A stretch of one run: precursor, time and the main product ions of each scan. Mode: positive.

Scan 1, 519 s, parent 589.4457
315.1858 = 100, 213.1115 = 98, 297.1729 = 69, 231.1228 = 65, 587.5483 = 49, 279.1621 = 43, 195.0999 = 34, 169.0823 = 31, 197.0793 = 30, 171.0969 = 29, 333.1966 = 27, 187.0950 = 26, 316.1920 = 24, 203.1262 = 22, 215.0911 = 20, 298.1761 = 19, 127.0521 = 18, 131.0624 = 17

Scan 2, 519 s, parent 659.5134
534.4856 = 100, 516.4758 = 81, 262.2408 = 66, 535.4874 = 33, 517.4778 = 30, 296.2462 = 18, 263.2442 = 13, 536.4940 = 11, 350.2961 = 8, 486.4626 = 8, 518.4820 = 7, 498.4649 = 7, 245.2108 = 5, 126.0087 = 5, 274.2405 = 4

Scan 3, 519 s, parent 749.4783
184.0549 = 100, 749.4760 = 48, 339.1843 = 27, 433.2699 = 10, 185.0592 = 5, 434.2690 = 4, 361.2653 = 4

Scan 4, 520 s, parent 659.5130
534.4863 = 100, 516.4744 = 89, 262.2402 = 79, 535.4891 = 37, 517.4797 = 30, 296.2476 = 23, 263.2432 = 15, 486.4637 = 10, 498.4653 = 8, 126.0085 = 7, 518.4811 = 7, 350.2980 = 7, 641.5018 = 6, 245.2112 = 6, 292.2525 = 5, 278.2358 = 5, 536.4964 = 5, 297.2530 = 4

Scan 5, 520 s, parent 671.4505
671.4505 = 100, 355.1805 = 20, 611.4280 = 15, 612.4315 = 7, 415.2032 = 5, 356.1829 = 4, 373.1913 = 2, 416.2051 = 2, 613.4307 = 1, 337.1665 = 1, 329.1586 = 1

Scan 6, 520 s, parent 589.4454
315.1852 = 100, 297.1757 = 77, 213.1110 = 75, 231.1239 = 47, 279.1616 = 36, 197.0787 = 34, 195.0998 = 32, 587.5471 = 29, 169.0811 = 27, 191.0891 = 25, 187.0939 = 23, 333.1977 = 22, 185.1145 = 21, 171.0976 = 21, 189.1101 = 20, 316.1889 = 20, 298.1768 = 19, 253.1449 = 19

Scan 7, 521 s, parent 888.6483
888.6497 = 100, 104.0807 = 50, 510.3883 = 36, 482.3582 = 31, 184.0552 = 27, 511.3889 = 13, 870.6427 = 10, 483.3607 = 10, 693.4269 = 7, 572.3450 = 7, 701.6091 = 6, 871.6281 = 6, 544.3095 = 6, 464.3470 = 5, 702.6041 = 5, 749.4704 = 5, 520.5016 = 4, 831.5795 = 4

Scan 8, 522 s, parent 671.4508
671.4498 = 100, 355.1805 = 25, 611.4272 = 17, 612.4339 = 7, 415.2022 = 6, 356.1833 = 4, 373.1901 = 4, 416.2081 = 1, 613.4367 = 1, 669.4438 = 1

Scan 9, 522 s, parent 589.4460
315.1848 = 100, 213.1110 = 61, 297.1734 = 58, 587.5480 = 57, 195.0994 = 40, 231.1229 = 32, 197.0788 = 32, 279.1631 = 29, 185.1151 = 25, 253.1448 = 25, 147.0584 = 23, 169.0809 = 22, 187.0944 = 21, 127.0524 = 21, 289.1671 = 20, 215.0923 = 19, 171.0985 = 19, 316.1878 = 19

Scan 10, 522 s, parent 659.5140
534.4855 = 100, 516.4754 = 72, 262.2403 = 71, 535.4894 = 41, 517.4772 = 29, 657.4351 = 26, 296.2495 = 17, 263.2444 = 13, 536.4937 = 10, 498.4651 = 9, 486.4641 = 9, 350.2964 = 9, 278.2363 = 6, 245.2131 = 5, 292.2521 = 5, 297.2516 = 5, 272.2465 = 4

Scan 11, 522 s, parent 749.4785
749.4760 = 100, 339.1838 = 37, 184.0555 = 34, 433.2660 = 17, 340.1891 = 8, 434.2715 = 7, 747.4655 = 4, 461.2221 = 2

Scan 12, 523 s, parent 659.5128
534.4857 = 100, 516.4747 = 81, 657.4342 = 70, 262.2402 = 68, 535.4903 = 40, 517.4793 = 34, 296.2478 = 19, 369.1979 = 17, 263.2451 = 14, 486.4637 = 8, 350.2961 = 8, 429.2204 = 8, 292.2562 = 7, 536.4968 = 6, 498.4690 = 5, 518.4797 = 5, 597.4135 = 5, 245.2129 = 5

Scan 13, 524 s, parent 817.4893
817.4891 = 100, 515.2593 = 16, 543.2915 = 12, 516.2636 = 5, 544.2950 = 3, 545.2967 = 1, 184.0558 = 1, 243.0687 = 1, 655.4307 = 1, 517.2664 = 1, 359.2509 = 1

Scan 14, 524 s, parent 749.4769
184.0561 = 100, 749.4753 = 53, 339.1860 = 36, 747.4682 = 16, 413.2586 = 8, 433.2677 = 8, 340.1867 = 6, 431.2514 = 6

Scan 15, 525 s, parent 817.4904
817.4891 = 100, 515.2589 = 17, 543.2913 = 14, 516.2618 = 5, 544.2956 = 5, 243.0709 = 1, 517.2657 = 1, 545.2995 = 1

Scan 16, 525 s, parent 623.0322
623.0318 = 100, 540.0035 = 76, 477.9864 = 28, 558.0147 = 25, 475.9906 = 19, 393.9639 = 16, 455.9827 = 13, 415.9657 = 10, 541.0071 = 10, 331.9447 = 9, 413.9696 = 9, 351.9523 = 7, 289.9309 = 5, 478.9850 = 4, 457.9786 = 4

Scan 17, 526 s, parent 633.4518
633.4488 = 100, 331.2157 = 48, 145.0813 = 47, 133.0795 = 45, 131.0636 = 42, 161.1128 = 39, 197.1148 = 34, 267.1991 = 34, 173.1125 = 33, 213.1489 = 32, 185.1137 = 30, 359.2485 = 29, 105.0452 = 29, 147.0943 = 28, 183.1008 = 28, 201.1470 = 27, 155.0498 = 27, 285.2101 = 27

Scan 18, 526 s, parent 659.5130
534.4857 = 100, 516.4758 = 78, 262.2400 = 68, 657.4337 = 32, 517.4803 = 31, 535.4891 = 30, 296.2484 = 16, 263.2431 = 15, 498.4633 = 10, 126.0078 = 6, 278.2363 = 6, 536.4936 = 6, 245.2124 = 6, 518.4837 = 6, 297.2533 = 6, 369.1977 = 6, 486.4661 = 5, 429.2195 = 5

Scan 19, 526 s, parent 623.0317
623.0319 = 100, 540.0043 = 79, 477.9857 = 31, 558.0161 = 27, 393.9644 = 18, 475.9901 = 17, 455.9832 = 16, 415.9676 = 12, 413.9711 = 12, 331.9449 = 11, 541.0058 = 9, 351.9523 = 7, 457.9795 = 5, 289.9305 = 5, 269.9240 = 4

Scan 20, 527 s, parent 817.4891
817.4886 = 100, 515.2590 = 18, 543.2894 = 17, 184.0539 = 8, 815.5392 = 6, 474.1611 = 5, 516.2588 = 4, 749.4777 = 4, 815.6824 = 4, 759.5381 = 4, 184.8753 = 3, 327.0841 = 3, 814.5751 = 3, 544.2927 = 3, 506.1821 = 3, 277.1742 = 3, 123.0913 = 2, 243.0705 = 2

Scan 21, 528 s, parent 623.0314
623.0312 = 100, 540.0042 = 83, 477.9865 = 30, 558.0153 = 30, 475.9892 = 19, 393.9642 = 19, 455.9832 = 17, 415.9661 = 11, 413.9705 = 11, 331.9456 = 10, 541.0088 = 9, 351.9518 = 8, 457.9787 = 5, 289.9308 = 5, 353.9475 = 4, 373.9566 = 4, 287.9362 = 4, 395.9601 = 4

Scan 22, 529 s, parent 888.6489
888.6513 = 100, 104.0817 = 46, 482.3550 = 36, 184.0567 = 30, 510.3882 = 27, 870.6342 = 11, 483.3652 = 8, 511.3976 = 7, 464.3466 = 7, 886.6279 = 6, 544.3170 = 6, 871.6545 = 5, 285.2307 = 5, 572.3512 = 4, 484.3703 = 4, 408.3124 = 3, 886.5812 = 3, 207.9810 = 3

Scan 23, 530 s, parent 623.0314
623.0316 = 100, 540.0041 = 83, 477.9858 = 32, 558.0143 = 27, 393.9647 = 19, 475.9892 = 18, 455.9828 = 16, 413.9712 = 12, 415.9671 = 12, 331.9455 = 11, 541.0055 = 10, 351.9523 = 6, 289.9325 = 6, 457.9796 = 5

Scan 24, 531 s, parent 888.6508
888.6482 = 100, 104.0811 = 54, 184.0556 = 34, 482.3551 = 23, 510.3863 = 20, 870.6364 = 14, 511.3925 = 12, 483.3564 = 7, 544.3134 = 6, 572.3434 = 5, 313.2662 = 5, 701.6110 = 5, 492.3699 = 4, 702.6211 = 4, 886.6232 = 4, 86.0691 = 4, 284.8068 = 3, 549.4894 = 3

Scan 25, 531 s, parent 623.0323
623.0320 = 100, 540.0043 = 84, 477.9852 = 33, 558.0153 = 25, 475.9910 = 18, 393.9633 = 18, 455.9818 = 17, 413.9716 = 14, 415.9671 = 13, 331.9454 = 12, 541.0063 = 8, 351.9516 = 6, 457.9804 = 6, 353.9467 = 5, 289.9327 = 5, 269.9242 = 4, 373.9571 = 4

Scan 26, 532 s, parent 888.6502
888.6507 = 100, 104.0808 = 48, 510.3903 = 33, 482.3537 = 27, 184.0570 = 26, 819.5064 = 9, 871.6408 = 9, 870.6312 = 8, 572.3492 = 7, 483.3676 = 7, 511.3893 = 5, 701.6104 = 5, 683.6033 = 5, 702.6042 = 5, 544.3156 = 4, 820.5068 = 4, 484.3564 = 4, 573.3413 = 4

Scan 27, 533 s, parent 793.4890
793.4891 = 100, 515.2586 = 17, 519.2897 = 16, 184.0551 = 10, 516.2614 = 5, 520.2960 = 4, 790.5903 = 3, 333.2313 = 3, 243.0714 = 2, 527.3005 = 1, 791.5891 = 1, 517.2695 = 1, 735.5271 = 1, 790.6730 = 1, 175.1303 = 1, 773.5878 = 1, 161.1136 = 1, 173.1134 = 1

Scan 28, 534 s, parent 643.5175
518.4901 = 100, 500.4807 = 85, 262.2402 = 67, 501.4845 = 36, 519.4943 = 35, 280.2513 = 23, 263.2443 = 13, 502.4888 = 7, 520.4984 = 7, 625.5067 = 5, 334.3034 = 4

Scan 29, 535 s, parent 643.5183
518.4899 = 100, 500.4794 = 96, 262.2408 = 59, 519.4934 = 40, 501.4833 = 37, 280.2517 = 20, 263.2439 = 13, 502.4857 = 7, 520.4976 = 7, 281.2553 = 4, 245.2122 = 4, 625.5090 = 4

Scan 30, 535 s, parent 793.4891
793.4886 = 100, 184.0552 = 41, 519.2922 = 15, 515.2605 = 14, 507.2733 = 11, 790.5889 = 10, 791.5821 = 8, 333.2347 = 7, 791.5262 = 7, 520.2971 = 7, 146.9601 = 4, 128.1207 = 4, 508.2664 = 4, 527.2956 = 4, 135.0962 = 3, 735.5243 = 3, 161.1146 = 3, 790.6710 = 3

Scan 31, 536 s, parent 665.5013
558.4850 = 100, 665.4988 = 100, 147.9921 = 96, 540.4732 = 94, 559.4880 = 38, 541.4756 = 33, 538.5181 = 31, 129.9791 = 14, 539.5222 = 14, 329.1052 = 10, 542.4776 = 8, 300.2792 = 7, 389.1280 = 6, 357.1016 = 6, 560.4932 = 5

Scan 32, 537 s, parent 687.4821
687.4832 = 100, 169.9754 = 17, 685.4614 = 9, 379.0799 = 4, 411.1113 = 4, 353.2001 = 4, 355.1822 = 3, 147.9922 = 3, 684.4554 = 2, 151.9666 = 2, 184.8717 = 2, 627.4316 = 2, 500.4801 = 2, 625.4415 = 1, 578.5068 = 1, 275.1166 = 1, 579.5178 = 1, 357.1980 = 1

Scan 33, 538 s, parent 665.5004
665.5002 = 100, 558.4847 = 94, 540.4727 = 86, 147.9923 = 81, 559.4877 = 35, 541.4765 = 34, 538.5182 = 29, 129.9799 = 17, 539.5195 = 12, 300.2782 = 8, 542.4780 = 7, 560.4924 = 6, 148.9933 = 4

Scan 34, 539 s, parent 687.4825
687.4828 = 100, 169.9771 = 15, 685.4590 = 6, 684.4547 = 3, 685.5233 = 3, 578.5055 = 3, 151.9628 = 2, 625.4551 = 2, 518.4903 = 2, 500.4697 = 2, 353.2052 = 2, 369.1948 = 2, 560.4960 = 2, 355.1788 = 1, 579.5271 = 1, 399.2086 = 1, 147.9888 = 1, 170.9756 = 1

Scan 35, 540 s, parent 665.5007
665.4999 = 100, 558.4836 = 96, 540.4733 = 93, 147.9924 = 86, 559.4879 = 41, 541.4756 = 35, 538.5169 = 29, 129.9799 = 17, 539.5174 = 13, 542.4808 = 7, 560.4910 = 6, 300.2792 = 6

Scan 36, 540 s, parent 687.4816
687.4821 = 100, 169.9771 = 17, 685.4503 = 4, 625.4456 = 3, 151.9631 = 3, 685.5272 = 2, 147.9907 = 2, 684.4543 = 2, 578.5061 = 2, 518.4892 = 2, 560.5073 = 1, 561.4954 = 1, 161.0771 = 1, 627.4565 = 1, 626.4448 = 1, 369.1895 = 1, 262.2377 = 1, 170.9781 = 1

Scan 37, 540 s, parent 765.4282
507.1656 = 100, 213.9163 = 79, 729.4032 = 63, 211.9018 = 50, 229.9121 = 47, 730.4103 = 44, 508.1674 = 42, 184.0560 = 39, 231.9261 = 38, 743.3843 = 37, 711.3921 = 35, 509.1814 = 28, 712.3932 = 23, 230.9193 = 20, 731.4131 = 18, 510.1837 = 18, 511.1952 = 17, 255.9294 = 17

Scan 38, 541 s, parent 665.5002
558.4845 = 100, 665.5005 = 98, 147.9922 = 95, 540.4733 = 93, 559.4876 = 38, 541.4766 = 35, 538.5169 = 33, 129.9805 = 18, 539.5225 = 12, 300.2786 = 10, 542.4828 = 7, 282.2688 = 5, 560.4894 = 5, 500.4785 = 4

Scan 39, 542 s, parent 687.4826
687.4810 = 100, 169.9767 = 18, 685.4463 = 4, 578.5101 = 4, 151.9633 = 4, 371.2103 = 3, 685.5216 = 3, 627.4640 = 3, 684.4642 = 3, 560.5082 = 2, 500.4715 = 2, 356.1860 = 1, 124.9140 = 1, 401.2256 = 1, 519.4978 = 1, 579.5028 = 1, 561.5271 = 1, 429.2171 = 1

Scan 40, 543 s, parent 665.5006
665.4999 = 100, 558.4852 = 99, 147.9923 = 91, 540.4724 = 88, 559.4901 = 36, 538.5165 = 33, 541.4744 = 29, 129.9800 = 17, 539.5216 = 15, 300.2786 = 8, 542.4788 = 8, 560.4935 = 6

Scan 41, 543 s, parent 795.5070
795.5045 = 100, 519.2900 = 12, 184.0548 = 12, 517.2747 = 11, 520.2939 = 5, 518.2794 = 3, 262.2401 = 3, 534.4852 = 3, 516.4805 = 2, 792.6543 = 2, 736.5321 = 2, 535.4838 = 1, 737.5547 = 1, 333.2359 = 1, 793.6580 = 1, 521.2981 = 1, 793.4923 = 1, 517.4763 = 1

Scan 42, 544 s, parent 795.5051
795.5046 = 100, 184.0552 = 17, 517.2752 = 15, 519.2913 = 14, 520.2960 = 8, 534.4886 = 5, 262.2404 = 4, 518.2772 = 4, 516.4762 = 4, 793.6639 = 2, 792.6495 = 2, 535.4874 = 2, 517.4751 = 1, 493.2742 = 1, 521.2987 = 1, 736.5303 = 1, 497.3053 = 1, 737.5475 = 1

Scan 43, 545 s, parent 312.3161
312.3163 = 100, 268.2914 = 29, 184.8707 = 29, 310.3045 = 12, 163.0544 = 9, 149.0764 = 7, 177.0719 = 7, 192.0964 = 6, 159.0982 = 6, 209.0981 = 6, 175.0560 = 6, 237.1135 = 6, 95.0612 = 5, 181.0925 = 5

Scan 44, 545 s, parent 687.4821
687.4819 = 100, 169.9763 = 17, 579.5070 = 3, 578.5037 = 3, 685.4289 = 3, 151.9608 = 2, 685.5043 = 2, 147.9948 = 2, 129.9796 = 2, 145.0850 = 2, 518.4861 = 1, 124.9148 = 1, 371.2142 = 1, 381.1886 = 1, 625.4577 = 1, 165.0716 = 1, 157.0801 = 1, 627.4302 = 1

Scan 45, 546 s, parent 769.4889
769.4894 = 100, 184.0551 = 45, 495.2901 = 20, 515.2584 = 13, 730.4020 = 5, 516.2653 = 3, 507.1619 = 3, 508.1686 = 3, 213.9178 = 3, 231.9290 = 3, 767.4957 = 3, 185.0598 = 2, 687.4854 = 2, 211.8983 = 2, 309.2273 = 2, 496.2931 = 2, 766.5770 = 2, 229.9155 = 2

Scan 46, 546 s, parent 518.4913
500.4783 = 100, 280.2521 = 47, 501.4846 = 41, 518.4913 = 34, 262.2401 = 27, 281.2546 = 15, 133.0785 = 13, 95.0579 = 9, 109.0760 = 9, 502.4873 = 8, 81.0436 = 6, 96.0602 = 6, 245.2100 = 6, 119.0631 = 5, 256.2504 = 5, 264.2540 = 5, 105.0454 = 5, 282.2715 = 5

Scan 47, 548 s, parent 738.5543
260.2248 = 100, 280.2513 = 55, 558.4860 = 43, 278.2367 = 32, 243.1969 = 30, 540.4754 = 30, 376.3142 = 29, 522.4659 = 26, 261.2267 = 21, 559.4880 = 19, 394.3247 = 18, 510.4638 = 16, 494.4700 = 13, 281.2557 = 13, 523.4698 = 13, 541.4811 = 13, 95.0591 = 12, 123.0933 = 10

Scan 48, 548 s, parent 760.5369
760.5360 = 100, 184.0551 = 7, 598.4825 = 2, 346.2634 = 2, 507.1690 = 1, 480.2916 = 1, 599.4799 = 1, 508.2874 = 1

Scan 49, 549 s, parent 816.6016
816.6019 = 100, 760.5344 = 26, 798.5922 = 21, 761.5400 = 14, 799.5951 = 13, 104.0810 = 12, 556.4679 = 9, 557.4673 = 5, 184.0559 = 5, 800.5994 = 5, 132.0791 = 5, 687.4860 = 5, 283.0090 = 4, 762.5438 = 2, 560.3577 = 2, 688.4860 = 2, 761.4731 = 2, 105.0848 = 2

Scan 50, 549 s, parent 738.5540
260.2249 = 100, 280.2511 = 64, 376.3138 = 36, 558.4852 = 33, 522.4664 = 31, 243.1959 = 29, 540.4756 = 27, 278.2367 = 27, 261.2267 = 24, 394.3265 = 18, 510.4657 = 17, 559.4904 = 15, 541.4814 = 15, 523.4697 = 15, 123.0936 = 12, 281.2571 = 12, 720.5467 = 10, 377.3156 = 10

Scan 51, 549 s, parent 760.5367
760.5359 = 100, 184.0558 = 14, 598.4820 = 2, 507.1634 = 2, 346.2602 = 1, 599.4772 = 1, 688.4828 = 1, 447.2843 = 1, 743.3763 = 1, 347.2661 = 1, 689.4771 = 1, 729.4036 = 1, 213.9175 = 1, 711.3960 = 1, 758.5345 = 1, 229.9133 = 1, 742.5156 = 1, 185.0614 = 1

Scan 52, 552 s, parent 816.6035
816.6032 = 100, 798.5895 = 34, 104.0810 = 24, 184.0555 = 15, 799.5977 = 15, 556.4690 = 12, 750.5523 = 9, 132.0792 = 7, 519.2834 = 5, 557.4781 = 5, 800.6063 = 4, 462.1632 = 3, 687.4858 = 3, 760.5383 = 3, 813.6448 = 3, 752.5540 = 2, 105.0832 = 2, 751.5488 = 2

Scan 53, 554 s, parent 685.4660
685.4658 = 100, 369.1964 = 17, 429.2191 = 9, 625.4442 = 6, 370.2001 = 4, 626.4457 = 2, 430.2191 = 2, 387.2079 = 2, 297.1743 = 1, 329.2014 = 1, 213.1113 = 1, 388.2075 = 1

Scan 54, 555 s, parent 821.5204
821.5206 = 100, 519.2898 = 18, 543.2913 = 7, 520.2937 = 6, 750.5541 = 5, 685.4639 = 3, 751.5535 = 3, 544.2911 = 2, 184.0548 = 2, 521.2983 = 1, 335.2510 = 1, 818.6091 = 1, 686.4655 = 1, 817.6115 = 1

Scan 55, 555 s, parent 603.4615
329.2015 = 100, 297.1734 = 97, 213.1116 = 84, 279.1631 = 80, 197.0791 = 73, 169.0828 = 46, 195.0990 = 43, 311.1900 = 38, 171.0979 = 29, 185.0784 = 27, 315.1853 = 25, 347.2125 = 23, 253.1466 = 23, 269.1777 = 22, 330.2054 = 21, 261.1518 = 21, 255.1606 = 21, 237.1490 = 20

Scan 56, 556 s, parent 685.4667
685.4660 = 100, 369.1961 = 22, 429.2191 = 10, 625.4443 = 6, 370.2001 = 5, 387.2078 = 3, 626.4481 = 2, 430.2239 = 2, 329.2030 = 2, 213.1107 = 1, 297.1736 = 1

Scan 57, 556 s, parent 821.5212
821.5209 = 100, 519.2908 = 18, 543.2909 = 8, 520.2932 = 5, 685.4658 = 4, 184.0563 = 4, 750.5509 = 3, 818.6112 = 2, 544.2952 = 2, 687.4829 = 2, 335.2494 = 2, 817.6078 = 2, 751.5564 = 2, 686.4635 = 1, 800.5923 = 1, 819.6156 = 1, 521.3018 = 1, 369.1982 = 1

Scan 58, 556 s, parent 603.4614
329.2021 = 100, 213.1124 = 95, 279.1611 = 93, 297.1746 = 87, 197.0787 = 80, 169.0816 = 57, 195.1003 = 52, 311.1896 = 52, 231.1221 = 38, 185.0770 = 37, 171.0972 = 33, 298.1755 = 33, 347.2142 = 33, 253.1444 = 32, 280.1654 = 30, 251.1670 = 30, 245.1398 = 29, 223.0973 = 27

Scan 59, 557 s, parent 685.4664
685.4657 = 100, 369.1962 = 18, 429.2205 = 8, 370.1997 = 5, 625.4452 = 5, 387.2093 = 2, 626.4475 = 2, 430.2206 = 2, 329.2015 = 1, 297.1759 = 1, 213.1095 = 1, 169.9774 = 1, 388.2101 = 1, 137.0738 = 1

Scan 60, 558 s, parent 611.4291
611.4269 = 100, 355.1798 = 95, 356.1839 = 21, 337.1659 = 10, 297.1967 = 8, 311.1891 = 6, 608.6669 = 5, 357.1878 = 5, 593.4123 = 4, 609.4189 = 4

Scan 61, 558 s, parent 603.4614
329.2011 = 100, 197.0793 = 93, 297.1734 = 91, 213.1111 = 89, 279.1627 = 76, 195.0990 = 61, 169.0819 = 46, 315.1839 = 44, 223.0967 = 37, 253.1459 = 36, 237.1487 = 33, 347.2132 = 33, 185.1149 = 32, 311.1893 = 32, 171.0978 = 31, 298.1774 = 30, 330.2073 = 30, 261.1510 = 28

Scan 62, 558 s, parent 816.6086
816.6028 = 100, 798.5905 = 26, 104.0811 = 23, 328.3116 = 16, 799.5922 = 14, 814.5836 = 13, 138.0699 = 12, 132.0799 = 9, 290.2336 = 7, 636.5583 = 7, 184.0566 = 5, 278.2340 = 5, 603.5566 = 5, 800.5991 = 5, 750.5505 = 5, 308.2452 = 5, 602.5495 = 5, 273.2100 = 4

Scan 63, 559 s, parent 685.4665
685.4649 = 100, 369.1967 = 27, 429.2191 = 11, 625.4434 = 6, 370.1964 = 5, 430.2238 = 4, 387.2047 = 3, 626.4524 = 2, 169.9767 = 2, 213.1106 = 2, 329.1994 = 1, 627.4528 = 1, 371.2133 = 1, 187.0949 = 1, 315.1850 = 1, 147.9933 = 1, 297.1737 = 1

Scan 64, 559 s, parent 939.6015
939.6018 = 100, 774.5542 = 16, 937.5892 = 8, 775.5516 = 4, 328.1544 = 4, 645.2298 = 2, 879.5928 = 2, 518.4927 = 2, 776.5536 = 2, 528.2971 = 2, 655.4145 = 1, 687.4791 = 1, 200.9345 = 1, 798.5925 = 1, 284.7974 = 1, 415.1689 = 1, 605.4160 = 1, 184.8711 = 1

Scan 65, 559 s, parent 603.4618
225.0612 = 100, 545.3755 = 45, 329.2010 = 44, 601.4380 = 41, 493.2757 = 39, 213.1113 = 39, 297.1777 = 32, 207.0492 = 31, 197.0796 = 27, 433.2524 = 25, 494.2805 = 25, 311.1893 = 20, 603.4595 = 20, 381.1490 = 19, 315.1847 = 17, 203.0936 = 16, 600.4344 = 16, 343.1802 = 15

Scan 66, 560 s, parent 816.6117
816.6025 = 100, 798.5939 = 24, 104.0812 = 21, 799.5978 = 14, 814.5883 = 12, 132.0804 = 8, 184.0559 = 5, 800.6012 = 5, 679.4905 = 4, 178.0877 = 3, 328.3183 = 3, 146.9601 = 3, 680.4973 = 2, 688.4858 = 2, 371.1698 = 2, 750.5514 = 2, 813.6485 = 2, 179.0901 = 2

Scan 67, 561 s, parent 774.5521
774.5515 = 100, 184.0551 = 12, 346.2656 = 2, 612.4966 = 2, 771.5063 = 1, 613.4971 = 1, 494.3065 = 1, 772.5051 = 1, 594.4878 = 1

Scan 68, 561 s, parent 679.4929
679.4918 = 100, 451.2770 = 25, 677.4741 = 16, 452.2811 = 8, 676.5132 = 2, 363.1848 = 2, 213.1130 = 2, 619.4280 = 2, 621.4277 = 2, 677.5495 = 2, 598.4457 = 2, 162.0067 = 2, 284.8036 = 2, 597.4522 = 2, 251.1098 = 2, 345.1931 = 2, 279.1601 = 1, 341.2046 = 1

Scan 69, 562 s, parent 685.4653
685.4658 = 100, 429.2217 = 20, 369.1949 = 15, 430.2239 = 8, 169.9754 = 6, 625.4468 = 6, 370.2014 = 5, 683.4969 = 3, 682.5061 = 3, 191.0876 = 2, 365.1860 = 2, 388.2087 = 2, 558.4781 = 2, 683.4435 = 2, 430.2953 = 2, 387.2086 = 2, 627.4487 = 2, 431.2893 = 2

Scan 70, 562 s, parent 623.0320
623.0319 = 100, 540.0039 = 93, 477.9861 = 34, 558.0148 = 28, 393.9648 = 20, 475.9906 = 18, 455.9824 = 16, 413.9701 = 14, 415.9670 = 13, 541.0079 = 11, 331.9448 = 11, 351.9524 = 6, 289.9323 = 6, 457.9781 = 6, 353.9482 = 5, 290.9149 = 4, 395.9595 = 4

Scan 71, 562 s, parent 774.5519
774.5516 = 100, 184.0550 = 46, 185.0583 = 3, 771.5031 = 2, 772.6377 = 2

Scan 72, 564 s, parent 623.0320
623.0322 = 100, 540.0041 = 87, 477.9864 = 34, 558.0154 = 30, 393.9648 = 23, 475.9911 = 22, 455.9835 = 16, 413.9713 = 13, 415.9678 = 13, 331.9437 = 11, 541.0081 = 10, 351.9521 = 7, 289.9305 = 6, 457.9792 = 6, 353.9485 = 5, 373.9576 = 5, 559.0194 = 4, 269.9250 = 4

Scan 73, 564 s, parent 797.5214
797.5211 = 100, 519.2921 = 19, 184.0558 = 18, 520.2946 = 7, 737.5419 = 3, 335.2514 = 2, 540.4673 = 1, 283.0087 = 1, 497.3111 = 1, 521.2966 = 1, 795.6237 = 1, 795.5549 = 1, 86.0684 = 1, 128.1218 = 1, 119.0594 = 1, 146.9614 = 1

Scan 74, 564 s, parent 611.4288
611.4286 = 100, 355.1801 = 94, 356.1824 = 21, 337.1672 = 11, 297.1956 = 11, 84.9992 = 7, 311.1881 = 7, 609.4180 = 7, 335.2475 = 6, 177.1476 = 5, 357.1929 = 5, 609.6742 = 5, 608.6694 = 5, 593.4205 = 5, 338.1697 = 4, 609.3372 = 4

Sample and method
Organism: Sarcophyton glaucum
MS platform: maXis
Sample: latitude and longitude as deposited: 7.18 N, 134.36 E; material: soft coral tissue, dried; method: C18 reverse phase, ESI positive, maXis; genotype: clade F; extract: dichloromethane-methanol (1:1)
Dataset: Sarcophyton coral samples from Palau
Tags: coral
MassIVE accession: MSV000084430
